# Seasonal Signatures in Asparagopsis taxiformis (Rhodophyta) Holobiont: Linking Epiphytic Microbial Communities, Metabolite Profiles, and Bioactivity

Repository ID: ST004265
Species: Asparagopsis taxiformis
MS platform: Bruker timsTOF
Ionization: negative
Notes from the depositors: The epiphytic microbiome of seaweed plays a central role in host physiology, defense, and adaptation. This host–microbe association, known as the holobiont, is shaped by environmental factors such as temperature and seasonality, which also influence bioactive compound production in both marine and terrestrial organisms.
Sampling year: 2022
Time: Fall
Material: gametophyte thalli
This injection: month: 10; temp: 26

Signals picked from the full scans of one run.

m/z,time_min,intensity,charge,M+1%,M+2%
496.5908,5.55,3.7e4,1,5,20
277.1815,5.57,1.1e4,1,20,-
257.9429,5.57,9.5e3,-,-,-
500.6848,5.59,1.6e4,-,-,-
502.6823,5.59,9.6e3,-,-,-
498.6500,5.63,2.3e4,1,11,69
496.6525,5.63,1.6e4,-,-,-
496.7297,5.67,2.6e4,1,13,50
400.6684,5.67,2.4e4,-,-,-
494.7321,5.67,2.4e4,-,-,-
398.6703,5.67,1.7e4,-,-,-
402.6663,5.67,1.6e4,-,-,-
540.6797,5.70,1.6e5,1,10,65
538.6815,5.70,1.1e5,1,9,-
336.8548,5.70,4.3e4,-,-,-
536.6836,5.70,2.9e4,-,-,-
544.6757,5.70,2.7e4,-,-,-
334.8569,5.70,2.4e4,-,-,-
338.8528,5.70,2.4e4,-,-,-
252.0885,5.70,2.0e4,1,11,-
444.6404,5.70,1.5e4,-,-,-
446.6399,5.70,1.0e4,-,-,-
442.6426,5.70,1.0e4,-,-,-
494.6336,5.70,8.5e3,-,-,-
343.1881,5.73,1.2e5,1,18,-
188.0931,5.73,1.9e4,-,-,-
301.1777,5.73,1.8e4,-,-,-
586.6679,5.73,1.0e4,-,-,-
588.6660,5.73,9.1e3,-,-,-
532.5719,5.73,8.9e3,-,-,-
540.5806,5.79,1.8e5,1,6,63
538.5828,5.79,1.3e5,1,5,-
536.5847,5.79,3.1e4,-,-,-
544.5774,5.79,2.9e4,-,-,-
676.6323,5.79,1.2e4,1,18,96
466.6606,5.85,2.2e4,1,9,-
566.7317,5.85,8.5e3,-,-,-
468.6581,5.87,3.2e4,1,9,64
448.6544,5.89,2.0e4,-,-,-
446.6563,5.89,1.9e4,-,-,-
500.6848,5.91,2.1e4,-,-,-
670.5034,5.91,1.8e4,-,-,-
672.5017,5.91,1.6e4,-,-,-
514.6469,5.94,2.0e4,-,-,-
516.6447,5.94,1.9e4,-,-,-
498.6867,5.94,1.6e4,-,-,-
502.6825,5.94,1.5e4,-,-,-
668.5058,5.94,1.5e4,-,-,-
340.8496,5.94,1.2e4,-,-,-
276.9374,5.94,8.7e3,-,-,-
360.7548,5.99,1.2e5,1,7,97
358.7567,5.99,4.2e4,1,8,-
364.7506,5.99,3.8e4,1,7,-
442.6786,5.99,3.3e4,-,-,-
440.6808,5.99,2.6e4,-,-,-
444.6766,5.99,2.2e4,-,-,-
650.5988,5.99,1.1e4,-,-,-
167.1081,5.99,1.0e4,-,-,-
648.6006,5.99,1.0e4,-,-,-
552.6790,5.99,8.5e3,-,-,-
195.1393,6.02,5.1e4,1,13,-
239.1295,6.02,1.9e4,-,-,-
582.6725,6.02,8.8e3,-,-,-
516.6581,6.07,3.5e4,1,12,65
514.6596,6.07,2.6e4,-,-,-
804.5257,6.07,9.2e3,-,-,-
802.5283,6.07,8.5e3,-,-,-
416.7218,6.10,4.1e4,1,8,51
414.7240,6.10,3.9e4,-,-,-
750.4123,6.10,1.4e4,-,-,-
748.4140,6.10,1.3e4,-,-,-
412.7261,6.10,1.1e4,-,-,-
227.1293,6.10,1.1e4,-,-,-
277.1815,6.15,2.5e5,1,19,-
282.9569,6.18,2.9e4,1,11,25
280.9591,6.18,2.3e4,-,-,-
618.4918,6.18,1.1e4,-,-,-
620.4904,6.18,1.1e4,-,-,-
460.6713,6.21,8.2e5,1,7,64
458.6735,6.21,5.5e5,1,7,-
464.6670,6.21,1.4e5,1,7,-
456.6755,6.21,1.4e5,1,8,-
316.8317,6.21,1.0e5,1,7,52
534.7082,6.21,5.9e4,1,11,67
314.8338,6.21,5.0e4,1,8,-
532.7106,6.21,4.1e4,1,11,-
298.8213,6.21,2.6e4,-,-,-
520.6929,6.21,2.5e4,-,-,-
474.6871,6.21,2.1e4,-,-,-
522.6906,6.21,1.8e4,-,-,-
518.6947,6.21,1.6e4,-,-,-
476.6852,6.21,1.6e4,-,-,-
472.6895,6.21,1.5e4,-,-,-
252.8333,6.21,1.5e4,-,-,-
300.8190,6.21,1.4e4,-,-,-
296.8234,6.21,1.2e4,-,-,-
572.5033,6.21,1.2e4,-,-,-
556.6116,6.21,1.1e4,-,-,-
538.7033,6.21,1.1e4,-,-,-
554.6138,6.21,1.1e4,-,-,-
530.7122,6.21,1.1e4,-,-,-
570.5054,6.21,1.0e4,-,-,-
602.5991,6.21,9.6e3,-,-,-
574.5011,6.21,9.5e3,-,-,-
254.8311,6.21,8.9e3,-,-,-
554.6587,6.25,1.2e4,-,-,-
552.6605,6.25,1.0e4,-,-,-
326.9066,6.28,5.9e5,1,10,47
324.9086,6.28,3.0e5,1,10,-
153.1287,6.28,1.6e4,-,-,-
644.5549,6.28,1.5e4,-,-,-
642.5573,6.28,1.5e4,-,-,-
235.1219,6.28,1.4e4,-,-,-
197.1184,6.28,1.2e4,-,-,-
756.5397,6.30,1.1e4,-,-,-
221.1550,6.30,1.1e4,-,-,-
758.5378,6.30,8.8e3,-,-,-
754.5423,6.30,8.7e3,-,-,-
310.8391,6.40,1.1e4,-,-,-
776.4093,6.40,1.0e4,-,-,-
778.4070,6.40,9.0e3,-,-,-
280.8285,6.42,1.3e4,-,-,-
730.5068,6.42,1.1e4,-,-,-
666.5088,6.42,1.1e4,-,-,-
728.5091,6.44,8.5e3,-,-,-
638.5135,6.49,8.9e4,1,10,68
762.4300,6.49,7.2e4,1,11,102
636.5156,6.49,6.6e4,1,11,-
766.4254,6.49,4.4e4,1,10,31
760.4317,6.49,4.3e4,1,12,-
642.5099,6.49,2.7e4,-,-,-
634.5174,6.49,2.7e4,-,-,-
758.4329,6.49,1.5e4,-,-,-
284.9724,6.55,2.2e4,1,9,24
282.9748,6.55,1.5e4,1,12,-
354.8288,6.55,1.2e4,-,-,-
416.8494,6.55,1.1e4,-,-,-
530.6946,6.55,1.1e4,-,-,-
356.8267,6.58,2.4e4,-,-,-
532.6928,6.58,1.7e4,-,-,-
358.8244,6.58,1.3e4,-,-,-
534.6912,6.58,1.1e4,-,-,-
138.9401,6.61,6.0e4,-,-,-
140.9380,6.61,5.9e4,-,-,-
124.9244,6.61,5.2e4,-,-,-
126.9220,6.61,4.8e4,-,-,-
446.7096,6.61,2.5e4,-,-,-
386.6885,6.61,2.1e4,-,-,-
432.6941,6.61,1.8e4,-,-,-
444.7119,6.61,1.8e4,-,-,-
448.7077,6.61,1.6e4,-,-,-
388.6868,6.61,1.5e4,-,-,-
384.6905,6.61,1.4e4,-,-,-
434.6922,6.61,1.3e4,-,-,-
430.6958,6.61,1.2e4,-,-,-
328.9220,6.64,3.9e5,1,10,48
326.9241,6.64,2.0e5,1,10,-
445.1868,6.64,4.8e4,1,28,-
468.6128,6.64,2.7e4,-,-,-
466.6149,6.64,2.6e4,-,-,-
464.6170,6.64,1.4e4,-,-,-
470.6105,6.64,1.3e4,-,-,-
418.6612,6.67,7.6e4,1,4,98
542.5689,6.67,4.4e4,-,-,-
540.5711,6.67,4.0e4,-,-,-
544.5665,6.67,2.6e4,-,-,-
416.6632,6.67,2.6e4,-,-,-
538.5734,6.67,1.9e4,-,-,-
274.8214,6.67,1.7e4,-,-,-
276.8195,6.67,1.6e4,-,-,-
378.7220,6.67,9.2e3,-,-,-
546.5654,6.67,8.9e3,-,-,-
586.5182,6.70,5.9e5,1,6,73
584.5203,6.70,4.5e5,1,6,-
238.7537,6.70,3.3e5,-,-,-
240.7518,6.70,3.2e5,-,-,-
582.5225,6.70,1.9e5,1,6,-
590.5143,6.70,1.6e5,1,6,17
424.6677,6.70,1.5e5,1,6,61
160.8431,6.70,1.3e5,-,-,-
236.7557,6.70,1.1e5,-,-,-
422.6683,6.70,1.0e5,1,6,-
242.7496,6.70,1.0e5,-,-,-
344.7593,6.70,8.0e4,1,8,93
158.8451,6.70,6.1e4,-,-,-
162.8411,6.70,6.1e4,-,-,-
1012.1925,6.70,4.5e4,-,-,-
1010.1943,6.70,3.8e4,-,-,-
506.5921,6.70,3.7e4,-,-,-
504.5936,6.70,3.6e4,-,-,-
1014.1904,6.70,3.5e4,-,-,-
580.5245,6.70,3.0e4,-,-,-
348.7554,6.70,2.5e4,-,-,-
342.7613,6.70,2.4e4,-,-,-
428.6634,6.70,2.4e4,-,-,-
214.8353,6.70,2.3e4,-,-,-
1008.1958,6.70,2.1e4,-,-,-
442.6782,6.70,2.0e4,-,-,-
112.9857,6.70,2.0e4,-,-,-
502.5933,6.70,1.9e4,-,-,-
